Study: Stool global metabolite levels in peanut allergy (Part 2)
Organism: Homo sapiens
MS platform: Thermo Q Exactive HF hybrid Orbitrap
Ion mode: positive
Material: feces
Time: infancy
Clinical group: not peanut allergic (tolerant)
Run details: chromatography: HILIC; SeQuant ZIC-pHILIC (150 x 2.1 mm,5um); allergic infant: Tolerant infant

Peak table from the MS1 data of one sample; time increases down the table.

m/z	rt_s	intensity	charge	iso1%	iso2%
113.1079	9	3.8e5	-	-	-
354.2833	9	2.9e5	1	17	-
166.0867	9	1.8e5	-	-	-
125.0716	9	1.5e5	-	-	-
130.1596	9	1.3e5	-	-	-
144.1025	9	1.2e5	-	-	-
159.1133	9	1.2e5	-	-	-
171.1495	11	6.3e5	1	6	-
168.1235	11	3.3e5	-	-	-
151.0969	11	3.3e5	-	-	-
207.1599	11	1.2e5	-	-	-
123.0559	13	1.3e5	-	-	-
128.0712	16	2.1e5	1	5	-
86.0607	16	1.9e5	-	-	-
139.0184	29	1.4e5	-	-	-
117.0915	34	1.4e5	-	-	-
236.1833	35	1.6e5	-	-	-
236.1845	48	1.4e5	-	-	-
117.0915	50	2.6e5	-	-	-
338.3424	51	1.2e5	-	-	-
139.0183	79	3.0e5	-	-	-
164.0672	79	1.2e5	-	-	-
163.1332	83	2.5e5	1	4	-
133.0976	101	1.3e5	-	-	-
234.0770	101	1.2e5	-	-	-
338.3425	114	1.4e5	-	-	-
139.0182	117	1.8e5	-	-	-
117.0915	132	3.7e5	-	-	-
338.3403	132	1.6e5	1	24	5
139.0181	133	1.6e5	-	-	-
234.0776	135	1.2e5	-	-	-
133.0976	137	1.2e5	-	-	-
234.0772	143	1.3e5	1	7	-
146.9806	148	5.1e5	-	-	-
168.9463	149	5.5e5	-	-	-
118.0867	152	2.5e5	-	-	-
133.0976	152	1.5e5	-	-	-
164.0672	152	1.3e5	1	9	-
139.0182	153	1.5e5	-	-	-
234.0775	158	1.3e5	1	7	-
171.1131	162	6.0e5	1	3	-
118.0868	162	2.0e5	-	-	-
300.1986	170	3.4e5	2	28	-
399.2529	170	2.1e5	-	-	-
452.3239	170	1.5e5	1	22	-
297.2055	170	1.3e5	1	18	-
318.3017	171	1.2e5	-	-	-
399.2492	172	1.8e5	-	-	-
452.3206	172	1.5e5	1	22	-
316.2835	172	1.1e5	1	17	-
267.2324	174	6.7e5	1	9	-
549.3446	174	4.1e5	1	47	25
253.2166	174	3.1e5	-	-	-
101.0605	174	2.0e5	-	-	-
316.2859	174	1.7e5	-	-	-
328.3198	174	1.3e5	-	-	-
314.2706	174	1.2e5	-	-	-
283.2643	174	1.2e5	-	-	-
534.3445	175	1.5e5	1	35	-
421.2969	175	1.3e5	-	-	-
105.0702	175	1.2e5	-	-	-
551.3628	175	1.1e5	-	-	-
295.2274	177	3.7e5	-	-	-
276.2178	177	3.4e5	-	-	-
307.2179	177	2.7e5	-	-	-
327.0095	177	2.2e5	-	-	-
330.2626	177	2.1e5	1	30	-
547.3319	177	2.0e5	1	36	-
300.2911	177	1.9e5	1	26	-
329.0068	177	1.8e5	-	-	-
328.2498	177	1.8e5	-	-	-
534.3494	177	1.7e5	1	32	-
299.2572	177	1.7e5	-	-	-
260.1933	177	1.6e5	-	-	-
129.0551	177	1.5e5	-	-	-
286.2367	177	1.5e5	-	-	-
366.2660	177	1.3e5	-	-	-
147.0657	177	1.3e5	-	-	-
314.2676	177	1.3e5	-	-	-
349.2360	177	1.3e5	-	-	-
339.2515	177	1.3e5	-	-	-
328.3227	177	1.2e5	-	-	-
332.2188	177	1.2e5	-	-	-
318.2991	177	1.1e5	-	-	-
297.2430	178	4.0e5	1	19	-
547.3276	178	2.7e5	1	28	-
330.2652	178	2.6e5	1	24	-
316.1380	178	2.5e5	1	20	-
300.2887	178	2.4e5	1	20	-
239.2011	178	2.1e5	-	-	-
286.2388	178	2.0e5	-	-	-
329.0037	178	2.0e5	-	-	-
263.1634	178	2.0e5	-	-	-
200.1180	178	1.9e5	2	31	-
316.1355	178	1.9e5	1	26	-
299.2593	178	1.7e5	-	-	-
327.0068	178	1.6e5	-	-	-
277.2176	178	1.6e5	1	30	-
121.0650	178	1.6e5	-	-	-
328.2470	178	1.6e5	1	28	28
339.2546	178	1.5e5	-	-	-
366.2624	178	1.4e5	-	-	-
349.2393	178	1.3e5	-	-	-
236.1125	178	1.3e5	-	-	-
479.3765	178	1.3e5	1	44	-
326.2134	178	1.2e5	-	-	-
189.1277	178	1.2e5	-	-	-
331.2175	180	5.8e5	1	22	-
195.0657	180	5.2e5	-	-	-
332.2806	180	4.0e5	1	15	-
388.1821	180	4.0e5	1	16	-
315.2544	180	3.2e5	1	14	-
246.0984	180	2.7e5	-	-	-
267.1235	180	2.2e5	-	-	-
334.2964	180	2.1e5	-	-	-
194.0818	180	1.4e5	-	-	-
277.2153	180	1.4e5	-	-	-
479.3717	180	1.3e5	1	45	-
236.1137	180	1.3e5	-	-	-
325.2360	180	1.2e5	-	-	-
332.2786	181	4.2e5	1	14	-
313.2364	181	3.9e5	1	19	-
210.1355	181	3.7e5	-	-	-
321.2047	181	3.5e5	1	18	-
263.1652	181	3.4e5	-	-	-
316.2109	181	3.3e5	1	31	-
105.0705	181	2.8e5	-	-	-
258.2062	181	2.5e5	-	-	-
338.2340	181	2.4e5	-	-	-
317.2701	181	2.3e5	-	-	-
315.2516	181	2.0e5	1	23	-
246.1493	181	1.9e5	-	-	-
356.2527	181	1.8e5	-	-	-
329.2128	181	1.6e5	1	34	-
334.2937	181	1.5e5	-	-	-
433.3294	181	1.5e5	1	37	-
293.2124	181	1.5e5	-	-	-
273.2038	181	1.5e5	-	-	-
245.1535	181	1.4e5	-	-	-
149.0965	183	6.2e5	-	-	-
316.2127	183	4.9e5	1	20	-
321.2071	183	4.5e5	1	14	-
313.2383	183	4.3e5	1	18	-
215.1582	183	2.4e5	-	-	-
338.2313	183	2.2e5	-	-	-
356.2560	183	2.2e5	-	-	-
329.2160	183	2.1e5	1	25	-
225.1853	183	1.9e5	-	-	-
433.3338	183	1.7e5	1	33	-
319.1904	183	1.6e5	-	-	-
205.1227	183	1.3e5	-	-	-
333.2444	183	1.2e5	-	-	-
228.1959	183	1.2e5	-	-	-
312.2265	183	1.2e5	-	-	-
295.1810	184	3.4e5	1	29	-
218.0672	184	3.2e5	-	-	-
194.1405	184	2.9e5	-	-	-
317.2676	184	2.6e5	-	-	-
358.2718	184	1.3e5	-	-	-
211.1704	184	1.3e5	-	-	-
158.1546	184	1.2e5	-	-	-
130.0325	187	2.4e5	-	-	-
243.1278	189	7.6e5	1	7	-
258.1485	189	4.7e5	1	15	-
224.1284	189	2.5e5	-	-	-
297.2074	189	1.5e5	-	-	-
302.1648	189	1.5e5	-	-	-
340.2466	189	1.4e5	-	-	-
358.2680	189	1.3e5	-	-	-
163.1122	189	1.2e5	-	-	-
88.0222	190	6.9e5	-	-	-
202.1231	190	6.5e5	-	-	-
250.1445	190	2.1e5	-	-	-
422.2462	190	1.4e5	1	39	-
306.2131	190	1.3e5	-	-	-
212.1286	193	4.8e5	1	15	-
220.0463	193	4.8e5	-	-	-
258.1498	193	4.6e5	-	-	-
187.1444	193	4.5e5	-	-	-
344.2535	193	4.3e5	1	16	-
276.1223	193	4.0e5	-	-	-
211.1334	193	2.7e5	-	-	-
88.0764	193	2.4e5	-	-	-
216.1598	193	1.8e5	-	-	-
421.2293	193	1.7e5	-	-	-
422.2418	193	1.7e5	-	-	-
340.2499	193	1.5e5	-	-	-
370.2029	193	1.5e5	-	-	-
289.2112	193	1.3e5	-	-	-
224.1854	193	1.3e5	-	-	-
291.1717	193	1.3e5	-	-	-
204.1249	193	1.2e5	-	-	-
277.1448	193	1.2e5	-	-	-
277.1425	193	1.2e5	-	-	-
295.1456	193	1.1e5	-	-	-
344.2558	195	3.0e5	1	23	-
279.1601	195	2.9e5	-	-	-
409.3121	195	2.8e5	-	-	-
276.1242	195	2.8e5	-	-	-
392.2860	195	2.5e5	-	-	-
196.1335	195	2.2e5	-	-	-
349.2760	195	1.7e5	-	-	-
564.3629	195	1.4e5	-	-	-
130.0327	195	1.3e5	-	-	-
422.3126	197	5.7e5	1	21	-
279.1581	197	3.6e5	-	-	-
217.1008	197	2.9e5	-	-	-
295.2279	197	2.5e5	-	-	-
213.2156	197	2.4e5	-	-	-
220.1448	197	2.3e5	-	-	-
236.1289	197	2.0e5	-	-	-
380.1728	197	2.0e5	-	-	-
564.3561	197	1.8e5	-	-	-
370.2066	197	1.7e5	-	-	-
800.6028	197	1.4e5	1	64	-
192.1022	197	1.4e5	-	-	-
239.1644	197	1.4e5	-	-	-
427.2689	197	1.3e5	-	-	-
196.1447	197	1.3e5	-	-	-
333.2648	197	1.3e5	-	-	-
351.1577	197	1.2e5	-	-	-
314.1589	197	1.2e5	-	-	-
172.1466	197	1.2e5	-	-	-
215.0961	199	5.4e5	-	-	-
476.3090	199	4.6e5	1	31	-
485.2703	199	4.0e5	1	23	-
520.3355	199	2.8e5	-	-	-
351.1750	199	2.4e5	-	-	-
615.3191	199	2.2e5	-	-	-
213.1033	199	1.9e5	-	-	-
380.1686	199	1.8e5	-	-	-
171.1088	199	1.8e5	-	-	-
195.1386	199	1.7e5	-	-	-
314.1607	199	1.7e5	-	-	-
346.2603	199	1.7e5	-	-	-
483.2555	199	1.6e5	-	-	-
807.5742	199	1.5e5	1	57	-
589.3063	199	1.4e5	-	-	-
396.2120	199	1.2e5	-	-	-
415.2810	199	1.2e5	-	-	-
243.1695	199	1.2e5	-	-	-
294.1536	199	1.1e5	-	-	-
397.2108	200	7.2e5	1	32	-
375.2885	200	7.0e5	1	22	-
422.3096	200	5.3e5	1	23	-
217.1550	200	4.6e5	-	-	-
485.2657	200	3.1e5	1	30	-
520.3314	200	3.0e5	-	-	-
671.4639	200	2.4e5	-	-	-
617.3274	200	2.2e5	1	40	-
346.2574	200	2.2e5	-	-	-
282.0725	200	2.0e5	-	-	-
376.2911	200	1.9e5	-	-	-
324.0819	200	1.8e5	-	-	-
617.3348	200	1.6e5	1	53	-
146.1179	200	1.6e5	-	-	-
273.1803	200	1.5e5	-	-	-
272.1291	200	1.5e5	-	-	-
339.2700	200	1.4e5	-	-	-
410.1767	200	1.2e5	-	-	-
233.1111	200	1.2e5	-	-	-
407.2812	200	1.2e5	-	-	-
401.2756	200	1.2e5	-	-	-
802.6174	202	4.4e5	1	66	-
476.3041	202	3.9e5	1	36	-
598.3644	202	3.1e5	1	24	-
355.2644	202	3.0e5	-	-	-
330.2399	202	3.0e5	1	35	-
468.3706	202	2.7e5	1	38	-
330.2375	202	2.7e5	-	-	-
615.3122	202	2.6e5	-	-	-
202.1440	202	2.1e5	-	-	-
483.2502	202	2.1e5	-	-	-
300.3455	202	2.0e5	-	-	-
260.0951	202	1.9e5	-	-	-
215.1755	202	1.9e5	-	-	-
351.1722	202	1.9e5	-	-	-
324.1909	202	1.8e5	-	-	-
324.0848	202	1.8e5	-	-	-
407.2775	202	1.5e5	-	-	-
272.1271	202	1.5e5	-	-	-
555.3072	202	1.3e5	-	-	-
370.2327	202	1.3e5	-	-	-
358.2416	202	1.2e5	-	-	-
358.2448	202	1.2e5	-	-	-
372.1039	205	5.6e5	-	-	-
308.2040	205	4.0e5	-	-	-
154.0866	205	3.7e5	-	-	-
355.2618	205	3.7e5	-	-	-
271.1481	205	3.4e5	-	-	-
297.1706	205	3.0e5	-	-	-
140.1073	205	2.9e5	-	-	-
271.1466	205	2.8e5	-	-	-
289.1757	205	2.6e5	-	-	-
342.2377	205	1.8e5	-	-	-
453.3553	205	1.7e5	-	-	-
257.1741	205	1.6e5	-	-	-
312.1439	205	1.6e5	-	-	-
131.1182	205	1.6e5	-	-	-
193.1437	205	1.5e5	-	-	-
210.1699	205	1.4e5	-	-	-
339.2664	205	1.3e5	-	-	-
416.2162	205	1.3e5	-	-	-
280.1642	205	1.3e5	-	-	-
350.2064	205	1.2e5	-	-	-
410.4762	205	1.2e5	-	-	-
482.3451	205	1.2e5	-	-	-
392.3139	206	5.7e5	1	23	-
637.4797	206	4.6e5	1	54	-
179.0640	206	4.3e5	-	-	-
211.1444	206	3.1e5	-	-	-
201.1236	206	2.9e5	-	-	-
355.2040	206	2.5e5	-	-	-
150.0046	206	1.7e5	-	-	-
418.1876	206	1.7e5	-	-	-
350.2089	206	1.6e5	-	-	-
382.2581	206	1.5e5	-	-	-
86.0970	206	1.5e5	-	-	-
297.1272	206	1.5e5	-	-	-
882.5747	206	1.4e5	-	-	-
343.1648	206	1.2e5	-	-	-
593.0707	206	1.2e5	-	-	-
338.2051	206	1.2e5	-	-	-
228.1235	209	5.9e5	-	-	-
392.3174	209	4.8e5	1	27	-
316.2231	209	3.7e5	-	-	-
203.1181	209	3.6e5	-	-	-
203.1391	209	3.6e5	-	-	-
470.3843	209	3.4e5	1	34	-
484.3625	209	3.2e5	-	-	-
521.1935	209	3.1e5	-	-	-
209.1287	209	2.7e5	-	-	-
490.2815	209	2.7e5	1	33	-
220.1006	209	2.4e5	-	-	-
342.2407	209	2.3e5	-	-	-
490.2863	209	2.2e5	1	39	-
128.1075	209	1.6e5	-	-	-
424.3040	209	1.6e5	-	-	-
240.1231	209	1.5e5	-	-	-
270.1907	209	1.5e5	-	-	-
233.1495	209	1.4e5	-	-	-
182.1181	209	1.4e5	-	-	-
453.3604	209	1.4e5	-	-	-
269.1749	209	1.3e5	-	-	-
151.1235	209	1.3e5	-	-	-
120.0810	209	1.3e5	-	-	-
187.1083	209	1.2e5	-	-	-
260.1493	209	1.1e5	-	-	-
368.2194	211	4.2e5	-	-	-
302.1001	211	3.9e5	-	-	-
305.2323	211	3.6e5	-	-	-
584.3467	211	2.8e5	1	29	-
382.2353	211	2.7e5	-	-	-
86.0607	211	2.3e5	-	-	-
166.0867	211	2.3e5	-	-	-
291.1712	211	2.2e5	-	-	-
382.2315	211	2.2e5	-	-	-
197.1288	211	2.1e5	-	-	-
362.2551	211	2.0e5	-	-	-
362.2521	211	1.9e5	-	-	-
321.1798	211	1.6e5	-	-	-
402.2006	211	1.6e5	-	-	-
373.2758	211	1.6e5	-	-	-
366.2011	211	1.5e5	-	-	-
318.1825	211	1.5e5	-	-	-
245.1491	211	1.4e5	-	-	-
432.2110	211	1.4e5	-	-	-
364.2673	211	1.3e5	-	-	-
339.1904	211	1.3e5	-	-	-
239.1649	211	1.3e5	-	-	-
275.1385	211	1.2e5	-	-	-
327.2154	211	1.2e5	-	-	-
398.2306	213	3.4e5	1	25	-
218.1386	213	3.1e5	-	-	-
336.1914	213	3.0e5	-	-	-
247.1650	213	2.5e5	-	-	-
373.2718	213	2.3e5	-	-	-
332.2195	213	2.3e5	-	-	-
607.3108	213	2.2e5	1	49	-
398.2268	213	2.2e5	1	39	-
332.2162	213	2.2e5	-	-	-
328.2214	213	2.0e5	-	-	-
289.1540	213	2.0e5	-	-	-
323.1958	213	2.0e5	-	-	-
293.2100	213	1.8e5	-	-	-
542.2934	213	1.8e5	-	-	-
282.1814	213	1.6e5	-	-	-
275.1588	213	1.6e5	-	-	-
364.2710	213	1.5e5	-	-	-
224.1285	213	1.4e5	-	-	-
428.1471	213	1.4e5	-	-	-
230.1386	213	1.4e5	-	-	-
262.1645	213	1.4e5	-	-	-
289.1405	213	1.3e5	-	-	-
232.0973	213	1.3e5	-	-	-
246.1337	213	1.3e5	-	-	-
456.3661	213	1.2e5	-	-	-
388.1850	213	1.2e5	-	-	-
338.2341	213	1.2e5	-	-	-
500.3607	213	1.2e5	-	-	-
